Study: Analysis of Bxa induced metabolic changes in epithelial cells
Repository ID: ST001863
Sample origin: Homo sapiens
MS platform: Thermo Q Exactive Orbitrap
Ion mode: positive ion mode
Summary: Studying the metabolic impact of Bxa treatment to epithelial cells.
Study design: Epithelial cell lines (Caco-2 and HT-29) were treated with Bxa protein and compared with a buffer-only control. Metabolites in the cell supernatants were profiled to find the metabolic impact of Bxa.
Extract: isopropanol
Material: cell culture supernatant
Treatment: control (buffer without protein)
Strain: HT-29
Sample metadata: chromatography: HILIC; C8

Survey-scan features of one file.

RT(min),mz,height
1.04,357.070,5.3e4
1.04,358.063,2.5e4
1.05,266.033,2.8e4
1.05,318.191,2.4e4
1.06,377.046,5.4e4
1.06,289.049,3.5e4
1.08,203.081,1.3e5
1.08,495.992,4.9e4
1.08,417.038,6.4e4
1.09,364.342,2.0e4
1.10,416.268,2.4e4
1.10,336.311,3.4e4
1.11,473.958,4.3e4
1.11,519.016,2.2e4
1.12,267.019,1.6e5
1.12,262.986,2.5e4
1.12,242.000,2.3e4
1.13,282.030,2.1e4
1.14,223.977,2.1e5
1.14,487.974,1.1e5
1.14,237.993,8.4e4
1.14,266.001,8.0e4
1.15,286.061,9.4e4
1.15,286.986,3.8e4
1.15,273.091,2.2e4
1.17,347.867,2.2e4
1.18,349.865,2.2e4
1.19,380.337,4.0e4
1.20,279.019,6.4e4
1.20,460.294,3.1e4
1.21,203.081,1.2e5
1.21,408.369,2.7e4
1.22,385.179,2.5e4
1.23,235.133,3.7e4
1.23,371.163,2.8e4
1.24,526.432,1.2e5
1.25,576.535,2.3e4
1.25,394.353,3.6e4
1.25,644.495,2.8e4
1.25,548.504,2.5e4
1.26,81.045,2.5e4
1.27,127.039,4.4e4
1.27,124.087,7.0e4
1.27,452.395,4.5e4
1.27,571.461,2.9e4
1.29,424.364,8.0e4
1.29,226.180,5.6e4
1.29,504.320,3.1e4
1.29,209.154,2.9e4
1.29,357.147,2.6e4
1.30,244.191,4.6e4
1.30,429.319,1.9e4
1.30,628.500,2.2e4
1.32,203.081,1.3e5
1.32,100.076,7.3e4
1.32,158.118,3.8e4
1.32,250.960,2.4e4
1.33,702.537,2.2e4
1.33,229.199,4.1e4
1.33,337.053,2.5e4
1.34,195.123,3.7e4
1.34,169.086,2.1e4
1.34,658.511,3.8e4
1.34,300.202,2.0e4
1.35,600.469,3.7e4
1.35,239.149,3.4e4
1.35,584.474,3.3e4
1.35,166.097,3.2e4
1.35,250.178,2.5e4
1.35,570.458,8.7e4
1.35,614.484,6.0e4
1.35,556.442,5.0e4
1.35,344.228,2.1e4
1.42,790.693,8.4e4
1.42,768.708,2.0e5
1.42,778.693,1.8e5
1.42,752.677,1.7e5
1.42,754.693,1.3e5
1.42,726.661,5.6e4
1.42,736.646,3.4e4
1.43,764.677,1.2e5
1.43,738.662,9.4e4
1.43,740.677,9.0e4
1.43,690.619,6.9e4
1.43,750.662,5.9e4
1.43,714.619,4.9e4
1.43,724.646,4.9e4
1.43,712.646,3.7e4
1.43,666.619,2.3e4
1.43,776.677,3.1e4
1.43,762.662,2.1e4
1.44,710.630,2.9e4
1.45,594.583,2.2e4
1.45,758.223,1.3e5
1.45,492.324,2.4e4
1.45,580.567,2.2e4
1.45,564.536,2.1e4
1.45,383.331,2.0e4
1.46,671.577,2.7e4
1.46,566.551,2.4e4
1.46,367.336,5.2e4
1.47,722.609,2.5e4
1.47,532.440,1.9e4
1.47,708.512,1.6e5
1.47,73.718,4.0e4
1.47,776.233,2.3e4
1.48,647.459,7.6e4
1.48,511.473,6.4e4
1.48,73.717,6.2e4
1.48,75.609,5.9e4
1.48,528.499,5.0e4
1.48,497.457,4.2e4
1.48,75.609,3.9e4
1.48,702.214,3.8e4
1.48,514.484,3.1e4
1.48,73.828,2.9e4
1.48,75.720,2.8e4
1.48,73.829,2.0e4
1.49,247.169,3.6e4
1.49,72.703,7.2e4
1.49,623.387,3.0e4
1.49,706.497,2.2e4
1.50,468.390,7.5e4
1.50,628.195,4.7e4
1.50,643.226,4.4e4
1.51,72.703,1.6e5
1.51,371.316,9.5e4
1.51,72.815,6.2e4
1.51,554.177,3.7e4
1.51,371.102,3.3e4
1.51,70.812,3.2e4
1.51,70.812,2.1e4
1.52,72.815,4.1e4
1.53,72.704,1.1e5
1.53,279.159,5.9e4
1.53,409.184,5.5e4
1.53,680.348,3.3e4
1.53,71.085,2.0e4
1.53,393.207,3.9e4
1.54,429.373,8.2e4
1.54,377.230,6.2e4
1.54,204.087,2.8e4
1.54,473.318,2.5e4
1.54,436.343,2.2e4
1.54,363.253,2.0e4
1.54,150.027,1.9e4
1.55,329.160,2.0e4
1.55,537.192,1.9e4
1.55,413.267,1.3e5
1.55,659.288,8.8e4
1.55,403.233,7.8e4
1.55,584.253,4.5e4
1.55,171.138,4.2e4
1.55,403.306,3.9e4
1.55,431.095,3.0e4
1.55,425.288,2.6e4
1.56,515.135,1.6e5
1.56,788.288,9.1e4
1.56,532.162,8.8e4
1.56,353.121,6.9e4
1.57,172.115,1.1e5
1.57,462.210,4.6e4
1.57,361.222,2.7e4
1.57,604.406,2.4e4
1.58,668.256,1.8e5
1.58,489.211,1.4e5
1.58,337.144,6.0e4
1.58,467.228,5.5e4
1.58,511.194,4.8e4
1.58,251.047,4.2e4
1.58,250.178,2.0e4
1.58,590.391,2.0e4
1.58,512.286,9.8e4
1.58,395.207,8.4e4
1.58,534.270,3.3e4
1.58,740.277,2.6e4
1.59,531.408,1.8e5
1.59,343.154,9.8e4
1.59,512.416,7.0e4
1.59,556.255,5.0e4
1.59,596.234,3.9e4
1.59,546.234,3.1e4
1.59,289.237,2.2e4
1.59,553.390,2.2e4
1.59,163.075,1.5e5
1.59,321.167,1.3e5
1.59,528.223,4.2e4
1.59,562.323,3.8e4
1.59,297.058,2.7e4
1.59,445.259,2.6e4
1.59,360.181,2.6e4
1.59,576.302,2.2e4
1.59,339.290,1.9e4
1.60,583.216,3.7e4
1.60,353.139,2.6e4
1.60,547.161,2.1e4
1.61,504.281,1.3e5
1.61,116.053,4.8e4
1.61,474.234,2.9e4
1.61,261.106,2.0e4
